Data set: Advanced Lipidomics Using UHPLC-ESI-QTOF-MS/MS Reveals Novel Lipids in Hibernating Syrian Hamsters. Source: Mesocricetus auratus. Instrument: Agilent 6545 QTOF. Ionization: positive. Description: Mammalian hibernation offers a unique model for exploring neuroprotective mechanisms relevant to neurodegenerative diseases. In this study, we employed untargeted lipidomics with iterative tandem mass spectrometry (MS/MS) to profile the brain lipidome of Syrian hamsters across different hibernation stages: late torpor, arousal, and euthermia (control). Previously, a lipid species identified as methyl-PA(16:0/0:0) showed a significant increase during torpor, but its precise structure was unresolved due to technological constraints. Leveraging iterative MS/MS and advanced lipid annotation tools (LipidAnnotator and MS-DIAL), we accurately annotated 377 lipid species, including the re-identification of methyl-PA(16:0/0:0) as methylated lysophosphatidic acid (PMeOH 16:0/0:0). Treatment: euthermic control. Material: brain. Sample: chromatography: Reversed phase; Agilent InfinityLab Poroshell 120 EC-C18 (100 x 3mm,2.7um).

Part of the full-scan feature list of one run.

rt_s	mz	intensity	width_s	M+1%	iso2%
516	890.655	2.1e3	10	53	-
516	912.637	1.8e3	9	68	-
516	735.587	1.3e3	10	51	-
516	835.485	1.1e3	10	-	-
516	948.709	1.0e3	8	54	-
516	837.595	7.6e2	7	-	-
516	764.615	6.9e2	9	76	-
517	824.627	1.8e3	13	52	-
517	920.648	1.2e3	9	61	-
517	822.502	1.0e3	10	-	-
517	214.253	8.7e2	104	-	-
517	672.526	7.8e2	106	-	-
518	445.369	3.6e3	10	35	-
518	388.317	1.0e3	101	-	-
518	140.126	1.0e3	108	-	-
519	814.559	3.4e3	26	46	-
519	887.561	3.1e3	11	56	20
519	909.543	1.4e3	11	73	-
520	377.330	1.0e3	123	-	-
520	165.055	8.5e2	32	-	-
520	986.505	7.7e2	20	-	-
521	860.540	4.7e3	20	53	18
521	882.522	2.5e3	22	53	-
521	904.503	1.8e3	17	52	-
521	300.202	1.4e3	112	-	-
521	234.185	1.1e3	86	-	-
521	705.527	8.2e2	10	-	-
522	812.660	1.5e3	9	56	-
522	754.537	1.3e3	10	54	-
522	178.124	1.2e3	4	-	-
522	704.522	1.1e3	11	-	-
522	794.651	1.1e3	10	46	-
524	674.511	3.0e3	11	45	-
524	167.154	1.1e3	115	-	-
524	818.567	9.3e2	6	-	-
524	865.579	8.8e2	20	-	-
524	316.234	8.2e2	77	-	-
525	608.385	7.4e2	121	-	-
525	202.217	7.1e2	59	-	-
526	830.640	2.3e3	24	50	-
526	758.650	2.2e3	10	50	-
526	776.626	1.8e3	15	53	-
526	860.497	1.3e3	12	46	-
526	780.632	8.3e2	5	-	-
526	178.132	7.1e2	10	-	-
527	854.637	3.9e3	8	51	18
527	818.605	2.6e3	9	47	23
527	900.509	2.1e3	12	56	26
527	741.598	1.9e3	23	49	-
527	892.653	1.6e3	24	74	-
527	582.545	1.2e3	10	-	-
527	131.162	8.2e2	98	-	-
528	813.619	2.3e3	9	58	-
528	1006.454	1.4e3	12	70	-
528	564.535	1.1e3	12	47	-
528	391.350	1.0e3	102	-	-
528	869.656	8.1e2	9	-	-
528	400.344	7.7e2	39	-	-
528	903.487	7.5e2	12	-	-
528	583.547	7.5e2	7	-	-
528	870.564	7.3e2	9	-	-
529	170.154	4.9e3	106	-	-
529	782.557	3.9e3	9	49	-
529	848.583	3.0e3	10	46	21
529	105.029	1.3e3	71	-	-
529	755.613	1.0e3	14	-	-
529	864.573	9.7e2	15	-	-
529	812.606	8.2e2	15	-	-
529	837.616	7.8e2	10	-	-
529	325.228	7.0e2	102	-	-
530	130.159	5.2e3	105	-	-
530	824.591	2.7e3	8	54	-
530	124.112	1.8e3	104	-	-
530	424.339	1.1e3	15	-	-
530	806.648	7.6e2	10	-	-
530	143.125	7.0e2	81	-	-
531	788.525	5.3e3	7	50	-
531	742.538	4.5e3	11	49	-
531	810.503	2.5e3	9	48	29
531	784.666	1.4e3	10	63	-
531	525.498	8.1e2	42	-	-
531	405.368	7.5e2	101	-	-
532	826.675	8.7e2	8	-	-
532	164.926	7.8e2	18	-	-
533	772.525	5.3e3	10	47	-
533	794.507	2.3e3	8	48	-
533	455.409	1.4e3	9	-	-
533	178.124	1.1e3	16	-	-
534	103.131	2.1e3	104	-	-
534	238.093	9.8e2	189	-	-
535	429.373	3.6e3	11	-	-
535	822.599	1.2e3	15	60	-
535	112.095	1.1e3	103	-	-
535	171.156	8.7e2	57	-	-
535	103.955	8.1e2	13	-	-
536	585.446	1.4e3	24	-	-
536	513.462	7.2e2	8	-	-
537	621.519	5.0e3	18	41	13
537	563.467	1.2e3	18	-	-
537	638.607	1.0e3	22	-	-
